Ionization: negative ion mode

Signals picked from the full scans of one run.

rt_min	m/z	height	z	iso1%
12.52	547.139	2.6e1	-	-
12.52	145.891	1.5e1	-	-
12.52	549.144	1.4e1	-	-
12.52	178.939	8.8e0	-	-
12.52	554.625	6.1e0	-	-
12.53	562.715	5.2e0	-	-
12.55	270.859	2.5e1	-	-
12.55	244.855	1.6e1	-	-
12.55	206.870	1.5e1	-	-
12.55	259.814	1.3e1	-	-
12.55	160.925	1.3e1	-	-
12.55	419.778	6.1e0	-	-
12.57	144.891	2.0e1	-	-
12.57	123.966	7.8e0	-	-
12.58	163.884	1.4e1	-	-
12.58	265.135	1.2e1	-	-
12.58	316.854	1.0e1	-	-
12.58	101.928	8.1e0	-	-
12.60	204.877	1.8e1	-	-
12.60	238.862	8.8e0	-	-
12.60	199.845	8.1e0	-	-
12.60	188.874	6.1e0	-	-
12.62	270.852	2.1e1	-	-
12.62	368.777	1.0e1	-	-
12.62	167.967	1.0e1	-	-
12.62	219.821	9.1e0	-	-
12.62	494.698	8.3e0	-	-
12.63	146.891	2.4e1	-	-
12.63	242.857	2.1e1	-	-
12.63	112.983	1.4e1	-	-
12.63	490.764	1.3e1	-	-
12.63	187.883	1.0e1	-	-
12.65	134.890	1.2e1	-	-
12.65	136.888	1.0e1	-	-
12.65	245.805	9.3e0	-	-
12.69	143.894	2.3e1	-	-
12.69	429.783	1.8e1	-	-
12.69	137.003	1.6e1	-	-
12.69	166.886	1.1e1	-	-
12.69	305.788	9.1e0	-	-
